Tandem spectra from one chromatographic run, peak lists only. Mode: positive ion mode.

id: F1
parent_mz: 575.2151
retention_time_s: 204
masses: [113.0590, 123.0410, 163.1181, 181.0467, 215.0237, 217.0707, 222.1115, 223.0623, 227.1325, 233.0787, 235.1154, 255.0266, 261.1111, 262.1173, 269.1313, 279.0136, 284.0385, 287.0130, 313.1548, 325.0152, 337.1051, 338.1049, 365.1361, 366.1378, 368.9756, 391.9944, 400.0237, 413.1537, 424.8511, 429.5260, 438.9956, 473.9195, 530.9704, 537.1664, 547.2010, 575.2113]
heights: [633, 475, 616, 1126, 481, 422, 463, 551, 434, 1108, 592, 428, 3823, 534, 586, 422, 539, 721, 569, 499, 9999, 2492, 5273, 1067, 739, 622, 475, 592, 569, 434, 610, 616, 575, 510, 686, 2475]

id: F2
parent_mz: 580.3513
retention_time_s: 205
masses: [101.0657, 147.0432, 149.0656, 151.0390, 167.0684, 181.0462, 181.1006, 193.0854, 207.0972, 208.0958, 214.1315, 263.0366, 265.1021, 265.1426, 266.1423, 267.1542, 273.0664, 281.1292, 284.0417, 286.0443, 294.1362, 308.8031, 337.1030, 338.1116, 339.1302, 358.0942, 365.1369, 366.1443, 424.1031, 424.4857, 463.3100, 473.2535, 497.9584, 541.2486, 549.0236, 577.2531]
heights: [490, 478, 653, 478, 721, 478, 484, 512, 1532, 619, 507, 625, 704, 4655, 1627, 2529, 462, 473, 501, 467, 743, 648, 9999, 2702, 653, 540, 524, 856, 518, 540, 490, 467, 568, 478, 512, 484]

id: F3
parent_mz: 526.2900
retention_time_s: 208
masses: [181.0467, 184.0780, 193.0469, 199.0671, 208.0705, 209.0780, 221.0407, 230.9769, 249.0621, 249.1055, 250.1007, 251.0603, 251.1223, 253.0733, 267.1631, 268.1536, 271.1125, 281.1380, 282.0888, 283.9770, 291.0878, 292.9079, 295.0799, 296.8638, 300.9857, 306.1245, 309.2383, 310.1409, 331.1310, 337.1042, 338.1199, 372.0758, 373.0713, 386.9839, 430.1468, 526.2924]
heights: [4081, 814, 1069, 840, 998, 814, 840, 884, 920, 1217, 954, 972, 876, 867, 902, 762, 2075, 1865, 1016, 910, 850, 850, 1077, 867, 806, 788, 893, 788, 858, 4238, 884, 762, 797, 762, 1050, 9999]

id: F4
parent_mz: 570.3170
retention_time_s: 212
masses: [133.1163, 141.0903, 159.0803, 165.0513, 181.0512, 183.1016, 189.0878, 207.0292, 233.1134, 236.9319, 249.1115, 250.1177, 250.9362, 251.1145, 253.1779, 267.0933, 267.1577, 286.9056, 311.1982, 315.1539, 317.0895, 317.1339, 320.9889, 330.1176, 337.1008, 338.2020, 364.7040, 365.1447, 372.0005, 378.8718, 392.1156, 397.0880, 415.0297, 444.0568, 473.1966, 570.3190]
heights: [409, 272, 411, 328, 826, 280, 400, 277, 484, 249, 2738, 272, 260, 280, 260, 243, 333, 266, 260, 313, 288, 291, 297, 235, 568, 260, 283, 316, 249, 322, 243, 277, 260, 286, 241, 9999]

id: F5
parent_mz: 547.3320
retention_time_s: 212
masses: [181.0522, 200.8139, 217.0668, 233.0766, 235.0780, 250.0668, 265.1116, 285.0628, 293.1319, 298.0615, 299.1341, 309.1649, 336.1089, 337.1031, 338.1085, 365.1375, 385.1910, 401.1520, 409.0341, 423.1096, 501.0444, 531.2671]
heights: [404, 379, 304, 1665, 529, 447, 372, 325, 332, 350, 315, 347, 354, 9999, 2380, 718, 586, 332, 400, 304, 300, 322]

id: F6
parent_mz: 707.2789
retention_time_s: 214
masses: [79.0619, 89.0551, 123.0470, 135.1101, 137.0618, 181.0485, 189.0523, 193.1191, 199.0602, 215.1075, 263.1234, 305.0962, 315.1276, 337.1059, 355.1456, 365.1357, 366.1429, 369.2121, 410.0562, 416.1223, 441.0679, 464.9874, 489.0148, 502.1637, 505.0936, 552.6765, 581.0530, 601.2464]
heights: [308, 386, 358, 422, 354, 1629, 312, 365, 323, 411, 436, 425, 308, 1024, 326, 9999, 893, 369, 386, 393, 482, 376, 390, 369, 464, 347, 344, 369]

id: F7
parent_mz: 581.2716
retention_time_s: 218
masses: [267.1553, 268.1590, 337.1021]
heights: [9999, 1095, 1076]

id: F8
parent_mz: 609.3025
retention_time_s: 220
masses: [267.1552, 268.1598, 365.1344, 366.1425]
heights: [9999, 1522, 1199, 417]

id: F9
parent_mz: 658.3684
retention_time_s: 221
masses: [91.0572, 133.0872, 145.0462, 155.0781, 181.0475, 181.1010, 183.1393, 185.1120, 221.1379, 228.1514, 277.0719, 283.1174, 291.0410, 293.1002, 305.2046, 315.0844, 337.1132, 338.1084, 342.1554, 357.1165, 362.0297, 373.0255, 377.0529, 381.1830, 401.0304, 404.4769, 410.9896, 426.6888, 443.0334, 447.1275, 507.1297, 540.0444, 571.1530, 575.0244, 600.1096, 658.3753]
heights: [1794, 1992, 1687, 1813, 3555, 1778, 1436, 1687, 1813, 1525, 1579, 1741, 1382, 1598, 1490, 1598, 2550, 3285, 1525, 1759, 1454, 1472, 1436, 1436, 1544, 1579, 1633, 1544, 2189, 1508, 1544, 1741, 1670, 1813, 1670, 9999]

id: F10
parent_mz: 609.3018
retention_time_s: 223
masses: [133.0815, 138.0650, 151.0554, 205.0865, 223.0753, 265.1414, 267.1569, 267.2386, 268.1558, 269.1753, 274.0651, 293.1335, 295.1138, 295.1520, 296.1107, 337.1004, 338.1059, 341.2203, 346.9546, 365.1339, 366.1335, 367.0815, 367.1625, 380.0668, 381.0356, 397.0886, 449.5481, 455.0327, 487.1222, 501.1465, 523.2420, 555.1043, 565.9718, 566.2913, 593.2770, 607.3131]
heights: [578, 479, 583, 448, 442, 848, 9999, 604, 1462, 708, 463, 2868, 698, 2160, 479, 2654, 2009, 531, 448, 5478, 1905, 651, 698, 547, 448, 442, 541, 500, 578, 557, 489, 718, 468, 468, 526, 500]

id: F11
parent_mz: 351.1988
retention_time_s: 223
masses: [87.0242, 114.0374, 115.1047, 116.0412, 128.9894, 141.0549, 144.0670, 147.0491, 159.0757, 160.0418, 161.0454, 161.1396, 162.0411, 165.0194, 181.0541, 189.0117, 190.1311, 191.0792, 191.1386, 207.0765, 215.0537, 217.0726, 236.8511, 241.0824, 243.0197, 247.0998, 255.0501, 255.1181, 262.0585, 273.0551, 273.1169, 273.1421, 285.0714, 305.0833, 315.1410, 349.1687]
heights: [445, 2768, 536, 423, 493, 691, 627, 380, 386, 9999, 873, 493, 654, 412, 1157, 380, 568, 680, 525, 450, 579, 402, 530, 525, 460, 418, 434, 664, 637, 402, 712, 450, 1157, 471, 493, 1301]

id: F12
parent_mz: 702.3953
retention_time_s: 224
masses: [87.0420, 93.0692, 163.0748, 177.1129, 188.1097, 215.0223, 222.0375, 251.1230, 261.1087, 262.2047, 263.0209, 263.1187, 290.9519, 336.6634, 355.1076, 363.2068, 365.1363, 367.2049, 389.1254, 394.9771, 407.0608, 415.1278, 442.1205, 469.3929, 475.1833, 492.9937, 531.0809, 533.1342, 539.8990, 548.1658, 593.0150, 607.1714, 644.5568, 648.0956, 699.4274, 702.3990]
heights: [475, 407, 1148, 480, 388, 344, 519, 349, 761, 606, 378, 431, 388, 509, 402, 339, 596, 330, 538, 334, 388, 378, 364, 490, 354, 480, 422, 504, 330, 460, 480, 906, 334, 330, 368, 9999]

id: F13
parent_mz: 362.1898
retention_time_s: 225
masses: [99.0505, 105.0327, 105.0596, 107.0372, 111.0765, 157.0507, 158.9962, 160.0408, 162.0505, 163.0753, 164.0770, 171.0818, 181.0514, 192.1102, 193.0748, 195.0320, 195.1026, 201.0062, 202.0591, 205.0929, 214.8488, 215.0203, 220.0248, 227.1039, 231.0941, 235.1154, 240.0855, 246.9104, 258.0492, 259.0796, 261.1234, 268.0400, 277.1065, 307.1523, 318.9276, 345.1797]
heights: [464, 6952, 614, 428, 459, 441, 377, 368, 478, 9999, 1437, 541, 1787, 486, 514, 405, 532, 464, 395, 414, 418, 573, 364, 377, 405, 400, 614, 441, 423, 759, 646, 441, 395, 887, 387, 428]

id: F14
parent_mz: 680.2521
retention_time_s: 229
masses: [337.1031, 338.1040, 365.1339, 366.1378, 367.1417]
heights: [5317, 562, 9999, 2959, 412]

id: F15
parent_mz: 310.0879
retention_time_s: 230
masses: [95.0501, 100.0389, 122.1009, 126.0980, 145.0176, 147.0452, 165.0408, 167.0713, 177.0123, 179.0045, 181.0412, 187.0807, 197.0159, 201.0424, 203.0922, 205.0553, 205.0724, 205.0924, 206.9964, 211.1429, 215.0264, 216.9996, 221.0734, 229.0719, 229.1164, 231.1188, 237.0319, 251.0880, 263.0918, 275.0565, 281.1196, 283.0731, 283.1332, 299.0357, 301.1160, 308.1471]
heights: [3822, 4876, 4755, 4835, 7643, 4023, 5241, 6301, 3943, 9308, 5406, 6624, 9020, 5080, 4268, 5201, 4064, 7724, 4023, 4389, 9999, 3822, 5161, 3862, 4919, 4470, 3902, 6543, 4023, 5325, 9630, 3902, 4228, 4144, 4674, 8415]

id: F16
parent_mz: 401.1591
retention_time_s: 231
masses: [84.0793, 97.0625, 117.0347, 128.0619, 135.0778, 145.0179, 147.9918, 167.0658, 169.0937, 173.0679, 174.0779, 175.0760, 189.1048, 196.0880, 215.0232, 219.0732, 221.0759, 227.1163, 231.1052, 237.0892, 238.0914, 255.0979, 257.0695, 259.1178, 265.0858, 267.0685, 272.1494, 282.0544, 283.0889, 285.0621, 293.0842, 300.0564, 315.0829, 327.1609, 353.0963, 356.1289]
heights: [1186, 987, 1006, 968, 977, 1451, 996, 1537, 968, 1214, 1745, 1708, 1015, 1072, 1177, 1642, 1565, 1556, 1527, 1138, 1006, 1053, 1072, 987, 968, 1622, 9999, 1442, 1310, 1015, 1348, 1025, 2656, 1053, 1044, 996]

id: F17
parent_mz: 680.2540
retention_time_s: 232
masses: [243.0979, 337.1035, 338.1073, 365.1342, 365.1961, 366.1385, 367.1447]
heights: [384, 6083, 1365, 9999, 424, 2776, 411]

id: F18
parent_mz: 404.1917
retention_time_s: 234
masses: [81.0725, 105.0354, 173.0735, 174.0765, 175.0755, 206.0668, 233.0698, 233.0952, 247.0864, 253.1407, 272.1493, 273.1493, 276.0301, 276.0851, 289.0947]
heights: [415, 823, 1567, 692, 345, 306, 342, 342, 313, 311, 9999, 1431, 300, 306, 373]

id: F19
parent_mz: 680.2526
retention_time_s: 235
masses: [337.1031, 338.1058, 365.1340, 366.1390]
heights: [5790, 1268, 9999, 3198]

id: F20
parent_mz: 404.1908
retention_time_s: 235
masses: [111.0792, 115.0570, 128.0203, 149.0576, 151.0337, 163.0774, 167.0716, 173.0750, 174.0755, 177.0639, 186.9202, 201.0458, 205.1081, 208.0533, 221.1224, 223.0824, 233.1016, 240.0770, 248.0385, 257.1066, 259.0782, 264.0986, 270.0317, 270.1031, 272.1479, 273.1501, 278.0658, 283.1697, 284.1030, 291.0395, 291.1064, 306.8718, 314.0739, 316.0286, 362.2944, 365.1651]
heights: [929, 921, 765, 1442, 895, 999, 773, 903, 2910, 747, 851, 669, 886, 895, 912, 765, 704, 704, 704, 695, 634, 669, 1086, 695, 9999, 2346, 626, 895, 669, 903, 1112, 843, 790, 895, 1051, 669]

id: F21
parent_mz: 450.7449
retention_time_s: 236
masses: [133.0313, 133.0845, 134.0951, 144.0811, 166.0896, 173.0811, 181.0493, 190.0499, 234.0761, 242.0725, 243.1006, 245.0685, 246.0750, 249.1458, 251.1235, 261.1091, 263.0798, 263.1244, 266.1542, 267.1548, 268.1017, 282.0879, 292.0963, 301.0687, 306.1573, 312.0800, 323.0471, 385.9579, 393.9876, 395.1855, 412.1695, 447.2080, 447.7363, 448.2660, 449.1967, 450.7439]
heights: [1985, 1776, 1184, 1443, 1270, 1172, 1406, 1357, 1221, 1283, 1270, 2318, 1270, 1726, 1985, 1615, 3712, 1899, 1221, 2726, 2047, 1208, 1578, 1504, 1233, 1196, 1369, 1504, 1221, 1504, 1369, 1283, 1825, 1591, 2577, 9999]

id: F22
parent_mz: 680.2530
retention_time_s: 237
masses: [337.1037, 338.1068, 365.1344, 365.1885, 366.1368]
heights: [4751, 1261, 9999, 300, 2163]

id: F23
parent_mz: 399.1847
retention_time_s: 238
masses: [98.9768, 100.1116, 150.0903, 156.1385, 159.0512, 165.0514, 173.0634, 181.1268, 187.0698, 189.1198, 191.0755, 192.0771, 193.0700, 194.0731, 207.0410, 209.1186, 211.0845, 212.0807, 213.0745, 215.0226, 229.0908, 230.0011, 230.0914, 231.0920, 245.0663, 247.1022, 248.1050, 249.0945, 263.0779, 264.1011, 303.0514, 331.0828, 355.1835, 381.1718, 382.1642, 399.1883]
heights: [464, 484, 701, 469, 595, 676, 489, 504, 777, 565, 3051, 656, 3486, 2417, 595, 590, 5541, 590, 1428, 560, 9999, 464, 3466, 2209, 802, 7909, 1352, 615, 1110, 555, 464, 530, 494, 1452, 464, 3364]

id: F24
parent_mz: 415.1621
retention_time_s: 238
masses: [100.0738, 101.0622, 105.0291, 111.0801, 145.0515, 146.0532, 153.0245, 163.0906, 167.0727, 171.0295, 176.0806, 181.0443, 189.0443, 207.0570, 209.0468, 211.0529, 215.0230, 223.0879, 225.1063, 227.0583, 228.0640, 229.0938, 233.0761, 233.1067, 243.0546, 245.0683, 246.0686, 249.0601, 263.0785, 264.0796, 281.0830, 285.0558, 291.0888, 322.0812, 350.3947, 385.1627]
heights: [572, 529, 727, 505, 475, 485, 509, 485, 825, 534, 509, 980, 767, 1125, 2256, 500, 587, 495, 558, 4069, 684, 1038, 4421, 606, 543, 9999, 1994, 582, 5947, 660, 529, 461, 548, 495, 490, 500]

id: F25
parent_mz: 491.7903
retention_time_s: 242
masses: [89.0603, 107.0510, 113.0590, 131.0714, 133.0631, 133.0843, 133.1073, 134.0934, 144.0823, 151.0913, 168.1037, 177.1129, 181.0457, 191.1066, 200.0038, 205.1294, 221.1356, 237.1469, 261.1163, 265.1669, 279.0964, 279.1296, 281.0885, 281.1358, 283.1698, 296.1322, 307.1537, 309.0906, 309.1281, 309.1632, 311.1788, 311.2538, 313.1578, 323.0946, 370.1870, 393.1971]
heights: [9839, 2829, 2580, 1798, 1833, 9999, 1833, 2723, 3453, 1726, 2385, 4341, 3522, 2526, 1798, 1798, 4146, 2402, 2225, 2580, 3505, 1904, 2207, 1691, 3273, 1798, 3184, 2171, 2331, 4393, 2686, 2812, 1726, 2028, 1708, 1726]

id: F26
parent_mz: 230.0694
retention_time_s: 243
masses: [77.0482, 100.9929, 105.0334, 106.0367, 119.0001, 123.0310, 137.0113, 145.0154, 149.0589, 150.0620, 160.9928, 163.0270, 179.0014, 184.0077, 197.0102, 202.0180, 215.0220, 216.0170, 217.0245]
heights: [386, 323, 9999, 1210, 601, 341, 307, 345, 6181, 981, 1378, 484, 1267, 390, 2344, 392, 3711, 302, 399]

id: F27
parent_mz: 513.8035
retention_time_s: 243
masses: [89.0596, 133.0850, 135.0975, 166.0878, 175.0677, 177.1107, 181.0503, 188.1008, 195.1210, 208.1438, 210.1116, 221.1429, 233.0762, 234.0776, 235.0578, 239.0008, 239.1520, 258.0993, 267.0497, 282.1399, 283.1728, 302.0515, 303.1214, 305.1339, 307.1489, 309.0723, 333.1633, 358.0972, 367.0828, 419.2137, 449.2296, 480.8052, 481.2844]
heights: [5800, 9237, 986, 3713, 1013, 5361, 1597, 1175, 1354, 1005, 1211, 2807, 9999, 1776, 978, 959, 1462, 1022, 1982, 951, 2529, 1669, 1642, 2296, 1049, 923, 915, 978, 1031, 1380, 888, 951, 1049]

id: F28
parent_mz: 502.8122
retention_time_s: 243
masses: [133.0832, 177.1089, 181.0458, 181.0826, 185.0773, 210.0779, 215.0176, 233.0775, 234.0841, 261.1084, 261.1335, 265.1617, 267.0555, 271.0465, 285.0644, 286.0641, 288.9185, 291.0283, 291.0799, 291.1155, 293.1349, 294.1264, 295.0490, 295.1489, 296.0549, 296.1580, 299.0454, 300.0472, 311.0771, 313.0563, 365.0174, 388.6581, 459.1211, 500.1910, 501.2144, 501.2536]
heights: [1722, 1205, 1233, 646, 829, 454, 1163, 6694, 771, 622, 615, 474, 3152, 474, 6430, 779, 474, 474, 583, 865, 2727, 493, 9999, 4892, 759, 564, 967, 892, 599, 8588, 528, 548, 978, 1111, 1291, 834]

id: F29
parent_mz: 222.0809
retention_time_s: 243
masses: [77.0407, 105.0324, 106.0363, 107.0505, 119.0317, 122.0723, 129.0509, 139.0101, 139.0423, 142.0736, 145.0129, 146.0702, 147.0501, 149.0588, 151.0457, 163.0234, 164.0233, 165.0594, 166.9999, 168.0251, 173.0161, 178.9653, 181.0337, 182.0416, 183.0310, 189.0367, 191.0837, 193.0960, 199.0453, 199.1059, 200.0462, 201.0435, 207.0471, 208.0532, 209.0481, 215.0192]
heights: [364, 8027, 372, 347, 628, 459, 421, 347, 467, 380, 454, 339, 1351, 1509, 339, 1880, 1244, 744, 413, 496, 496, 388, 4213, 335, 707, 831, 677, 438, 9999, 421, 3227, 983, 768, 351, 529, 1087]

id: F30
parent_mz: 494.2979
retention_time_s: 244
masses: [107.0484, 123.0410, 133.0648, 133.0836, 149.0589, 177.1074, 181.0481, 182.0518, 185.0795, 215.0223, 224.0475, 230.0676, 233.0805, 249.0416, 267.0530, 275.0667, 281.0685, 282.0666, 283.0777, 285.0205, 285.0634, 286.0702, 287.0684, 296.0758, 297.1517, 303.0276, 304.0397, 305.0248, 309.0699, 311.0770, 388.1088, 389.1098, 393.0864, 421.0982, 447.0968, 465.0980]
heights: [2732, 727, 1983, 856, 727, 663, 9999, 892, 1711, 1665, 1244, 612, 722, 1643, 6025, 739, 1310, 603, 1057, 1979, 9501, 911, 902, 654, 620, 5507, 617, 1854, 1145, 600, 7592, 1954, 749, 785, 754, 965]

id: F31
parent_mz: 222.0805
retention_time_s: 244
masses: [77.0397, 105.0337, 106.0362, 121.0329, 145.0134, 149.0582, 163.0262, 165.0213, 165.0588, 173.0168, 181.0343, 182.0367, 183.0335, 189.0404, 191.0755, 199.0439, 200.0441, 201.0444, 207.0488, 208.0493]
heights: [417, 6684, 382, 555, 499, 1094, 553, 534, 812, 317, 2527, 884, 405, 600, 309, 9999, 2705, 1284, 1455, 314]

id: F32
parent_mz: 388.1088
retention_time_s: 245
masses: [105.0333, 147.1166, 149.0600, 150.0645, 153.0911, 179.0056, 181.0472, 187.0886, 193.0737, 197.0083, 207.0491, 215.0229, 216.0255, 217.0683, 225.0610, 233.0299, 233.0791, 241.0363, 249.0406, 251.0864, 260.0683, 267.0533, 268.0536, 269.0807, 271.0979, 282.0828, 285.0630, 286.0678, 287.0650, 289.0566, 293.1107, 294.1375, 311.0863, 345.0728, 357.2156, 371.0772]
heights: [5273, 392, 3147, 488, 413, 732, 1296, 406, 382, 512, 416, 2448, 516, 543, 629, 726, 671, 475, 1393, 499, 423, 4484, 533, 705, 420, 9999, 5336, 512, 588, 536, 467, 413, 681, 529, 406, 2912]

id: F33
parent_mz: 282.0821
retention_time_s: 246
masses: [103.0256, 105.0337, 121.0633, 121.0875, 131.0880, 141.0559, 146.0104, 149.0592, 153.0947, 158.1058, 160.9941, 163.0349, 165.0161, 178.9993, 181.0336, 183.0327, 197.0120, 199.0443, 200.0446, 201.0441, 208.1477, 209.0445, 215.0219, 216.1387, 225.0907, 226.0620, 227.0603, 233.0311, 239.1555, 249.0385, 253.0820, 259.1625, 267.0483, 268.0793, 273.0821, 280.1624]
heights: [901, 5561, 1144, 823, 788, 823, 754, 1334, 797, 1083, 1915, 901, 1144, 3545, 1066, 1672, 2893, 2167, 3986, 3969, 875, 685, 9999, 685, 806, 849, 1274, 2184, 823, 1784, 728, 676, 710, 936, 685, 815]

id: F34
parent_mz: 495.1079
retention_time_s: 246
masses: [105.0331, 107.0485, 125.0600, 151.0385, 160.9901, 163.0251, 179.0006, 181.0457, 185.0813, 197.0118, 199.0397, 215.0217, 216.0252, 217.0306, 225.0590, 233.0282, 233.0789, 249.0418, 267.0529, 268.0549, 269.0595, 279.1345, 282.0450, 283.1491, 285.0177, 285.0642, 286.0648, 287.0151, 303.0305, 311.0731, 403.0870]
heights: [363, 390, 342, 578, 1963, 412, 2148, 2412, 408, 2844, 394, 6469, 1045, 366, 537, 655, 442, 2064, 7197, 1012, 526, 624, 464, 765, 1166, 9999, 1566, 333, 1712, 327, 486]

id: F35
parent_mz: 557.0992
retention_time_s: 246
masses: [89.0586, 149.0631, 215.0237, 233.0750, 249.0468, 267.0508, 285.0633, 301.0527, 347.0081, 348.0138, 365.0205, 366.0197, 367.0194]
heights: [373, 463, 733, 398, 1102, 2362, 2944, 556, 4980, 899, 9999, 1205, 434]

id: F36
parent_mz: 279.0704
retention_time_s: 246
masses: [75.0257, 91.0544, 105.0346, 106.0395, 107.0831, 118.9772, 121.0990, 138.1024, 145.0116, 145.1057, 147.9797, 151.0419, 155.0887, 163.0218, 165.0703, 168.0451, 179.0042, 181.0356, 182.0394, 185.0311, 189.0396, 197.0536, 199.0434, 200.0441, 201.0424, 202.0742, 214.9975, 215.0260, 218.0827, 222.0659, 226.0633, 227.0597, 237.0840, 255.0448, 267.3003, 269.0877]
heights: [615, 570, 4541, 457, 632, 485, 406, 570, 677, 536, 440, 474, 417, 1433, 451, 389, 1044, 2087, 400, 643, 491, 733, 9999, 1821, 1066, 468, 649, 806, 479, 412, 451, 806, 840, 429, 586, 423]

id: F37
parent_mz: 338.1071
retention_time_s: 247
masses: [105.0321, 106.0343, 107.0544, 111.0830, 137.0079, 145.0116, 147.0880, 149.0529, 149.0772, 152.0703, 160.9904, 163.0259, 164.0259, 179.0014, 181.0358, 182.0357, 194.9903, 197.0125, 198.0102, 199.0074, 199.0456, 200.0421, 201.0455, 202.0225, 207.0514, 215.0221, 216.0267, 217.0224, 225.0632, 227.0559, 230.0807, 233.0304, 251.0876, 267.0512, 285.0592, 286.0649]
heights: [4296, 1013, 881, 677, 698, 809, 776, 888, 862, 691, 5551, 2593, 710, 3513, 1269, 835, 743, 3684, 704, 829, 3012, 1803, 1217, 691, 829, 9999, 2705, 1079, 1770, 961, 770, 1112, 888, 2282, 1770, 1355]

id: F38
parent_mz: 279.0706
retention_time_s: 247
masses: [105.0324, 107.0506, 109.0618, 119.0306, 136.0760, 137.0428, 145.0122, 147.0138, 149.0582, 152.0728, 153.0345, 153.0663, 155.0836, 157.1104, 158.0257, 163.0240, 165.0688, 165.0848, 169.0609, 181.0319, 182.0450, 183.0744, 195.0664, 197.0085, 199.0435, 200.0467, 201.0383, 202.0698, 205.0604, 207.0485, 207.8670, 211.0668, 215.0213, 219.0541, 237.0188, 247.0766]
heights: [8471, 751, 1044, 1456, 650, 806, 1804, 668, 2903, 1053, 1044, 659, 925, 906, 668, 2024, 760, 851, 659, 3425, 824, 989, 870, 1135, 9999, 2335, 1318, 842, 769, 925, 815, 806, 1273, 796, 787, 778]

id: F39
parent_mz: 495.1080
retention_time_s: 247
masses: [107.0531, 151.0413, 153.0534, 154.0632, 160.9929, 178.9996, 181.0463, 182.0558, 195.0838, 197.0122, 211.0565, 215.0207, 219.0751, 223.0745, 225.0643, 233.0294, 233.0775, 237.0902, 237.1230, 249.0406, 250.0857, 262.1290, 267.0509, 268.0550, 269.0593, 279.1349, 283.1574, 285.0234, 285.0625, 286.0657, 289.0808, 297.1483, 298.1512, 303.0282, 305.0276, 493.1905]
heights: [1258, 2301, 1138, 837, 1120, 1030, 1518, 813, 898, 4113, 795, 7778, 759, 2500, 1000, 1217, 1277, 2282, 982, 4253, 747, 1006, 9042, 951, 831, 4711, 1012, 873, 9999, 3115, 850, 3049, 1258, 2968, 2054, 934]

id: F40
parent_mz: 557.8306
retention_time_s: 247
masses: [89.0622, 102.0669, 133.0847, 134.0873, 144.0771, 177.1095, 188.1098, 217.1058, 221.1386, 232.1268, 233.0774, 240.1526, 243.1466, 247.0853, 266.1672, 285.0718, 287.1393, 318.0108, 337.1046, 347.0097, 347.1441, 347.1891, 348.0047, 349.1946, 350.0380, 351.1115, 351.1446, 351.1780, 351.2156, 365.0208, 366.0265, 367.0165, 417.1251, 443.2026, 515.1697, 520.5671]
heights: [477, 585, 4580, 1144, 981, 3127, 512, 598, 679, 800, 1299, 546, 538, 538, 572, 520, 503, 490, 598, 4296, 490, 658, 576, 994, 555, 516, 666, 1638, 572, 9999, 1166, 641, 555, 490, 637, 490]

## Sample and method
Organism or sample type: Homo sapiens
Mass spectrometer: maXis
Study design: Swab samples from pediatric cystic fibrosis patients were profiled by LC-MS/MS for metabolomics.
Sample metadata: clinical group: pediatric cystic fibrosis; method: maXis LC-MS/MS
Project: Pediatric CF samples
